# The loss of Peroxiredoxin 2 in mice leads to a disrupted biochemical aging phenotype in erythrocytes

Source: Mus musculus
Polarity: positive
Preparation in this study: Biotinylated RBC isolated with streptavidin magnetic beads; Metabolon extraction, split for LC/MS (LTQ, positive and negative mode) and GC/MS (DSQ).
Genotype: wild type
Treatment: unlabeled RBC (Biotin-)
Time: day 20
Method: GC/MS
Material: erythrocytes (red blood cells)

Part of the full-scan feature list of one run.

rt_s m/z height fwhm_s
883 219.3 1.3e6 2
883 275.3 1.2e6 2
883 233.3 1.0e6 1
883 56.2 9.5e5 2
883 326.2 8.9e5 1
883 162.2 8.5e5 2
883 367.3 8.3e5 2
883 246.5 8.3e5 1
883 72.1 8.0e5 2
883 127.7 7.9e5 1
883 137.2 7.9e5 2
883 193.2 7.6e5 2
883 206.3 7.5e5 2
883 205.3 7.3e5 2
883 128.2 6.7e5 2
883 174.2 6.1e5 2
883 177.2 6.0e5 2
883 104.1 5.6e5 1
883 200.2 5.2e5 1
883 181.1 4.8e5 1
883 202.3 4.7e5 2
883 196.2 4.4e5 2
883 340.4 4.1e5 1
883 443.0 4.1e5 1
883 216.3 3.8e5 2
883 186.3 3.7e5 2
883 352.5 3.3e5 2
883 101.0 3.1e5 2
883 129.1 1.5e7 1
883 73.0 1.2e7 1
883 329.4 1.1e7 1
883 75.0 8.6e6 1
883 95.1 6.5e6 1
883 368.4 6.3e6 1
883 121.1 6.0e6 1
883 81.1 5.8e6 1
883 57.1 5.5e6 1
883 119.1 5.2e6 1
883 145.1 5.1e6 1
883 55.1 5.1e6 1
883 328.4 4.9e6 1
883 107.1 4.7e6 1
883 353.4 4.4e6 1
883 69.1 4.2e6 1
883 105.1 4.2e6 1
883 133.1 3.9e6 1
883 71.1 3.9e6 1
883 130.1 3.8e6 1
883 147.2 3.7e6 1
883 93.1 3.5e6 1
883 159.2 3.4e6 1
883 79.1 3.3e6 1
883 109.1 3.2e6 1
883 143.1 3.1e6 1
883 120.1 3.1e6 1
883 91.1 3.0e6 1
883 135.1 2.8e6 1
883 161.2 2.7e6 1
883 67.1 2.6e6 1
883 160.2 2.4e6 1
883 213.3 2.2e6 1
883 117.1 2.1e6 1
883 83.1 2.1e6 2
883 255.3 2.1e6 1
883 132.2 1.9e6 2
883 74.1 1.7e6 2
883 146.2 1.6e6 2
883 149.2 1.5e6 2
883 157.1 1.5e6 1
883 163.2 1.5e6 2
883 217.3 1.5e6 1
883 111.1 1.3e6 2
883 144.2 1.3e6 2
883 106.1 1.3e6 1
883 77.0 1.3e6 1
883 94.2 1.3e6 2
883 203.2 1.3e6 1
883 215.2 1.2e6 1
883 134.1 1.2e6 2
883 173.2 1.2e6 1
883 127.1 1.1e6 2
883 148.2 1.1e6 2
883 199.2 1.1e6 1
883 443.5 1.0e6 1
883 155.1 1.0e6 1
883 201.2 1.0e6 1
883 189.2 1.0e6 1
883 175.2 1.0e6 1
883 92.1 1.0e6 1
883 108.1 9.8e5 2
883 158.2 9.6e5 2
883 185.2 9.1e5 1
883 171.2 8.6e5 1
883 301.3 8.3e5 1
883 115.1 8.0e5 1
883 214.3 7.6e5 1
883 259.3 7.5e5 1
883 116.1 7.2e5 1
883 187.2 7.0e5 1
883 85.1 7.0e5 2
883 103.0 6.8e5 1
883 142.1 6.7e5 1
883 227.2 6.5e5 2
883 274.3 6.5e5 2
883 245.2 6.3e5 1
883 325.1 6.2e5 1
883 70.2 6.2e5 2
883 197.2 6.0e5 1
883 228.2 5.1e5 2
883 229.2 5.1e5 1
883 78.1 5.0e5 2
883 68.1 4.8e5 2
883 156.1 4.6e5 1
883 172.2 4.4e5 2
883 273.4 4.2e5 1
883 90.1 4.1e5 1
883 212.3 4.1e5 1
883 231.2 4.1e5 1
883 141.2 4.0e5 1
883 254.3 4.0e5 2
883 169.2 3.8e5 2
883 198.2 3.7e5 1
883 182.2 3.7e5 1
883 241.3 3.6e5 1
883 61.1 3.6e5 1
883 211.1 3.5e5 1
883 283.3 3.4e5 2
883 188.2 3.3e5 2
883 194.3 3.3e5 2
883 66.2 3.0e5 2
883 339.3 3.0e5 1
883 195.2 3.0e5 2
884 80.1 5.8e5 2
884 367.0 3.6e5 2
892 72.4 3.4e5 2
895 280.7 3.3e5 2
904 206.3 4.3e5 1
906 72.5 4.9e5 3
913 72.5 3.6e5 3
916 206.5 3.9e5 3
924 341.1 4.3e5 21
930 206.4 4.6e5 8
942 206.5 5.7e5 3
947 206.5 8.0e5 3
953 311.3 3.8e5 3
962 206.5 6.5e5 1
967 206.3 4.0e5 6
973 206.4 3.9e5 2
983 311.3 6.4e5 2
1000 206.5 4.6e5 3
1016 341.1 5.0e5 41
1016 72.4 3.9e5 3
1020 206.3 3.3e5 3
1029 72.5 5.4e5 2
1034 206.4 4.5e5 3
1040 191.1 3.0e5 17
1055 72.5 5.0e5 4
1063 206.2 3.1e5 5
1066 341.2 3.5e5 3
1067 206.3 3.0e5 5
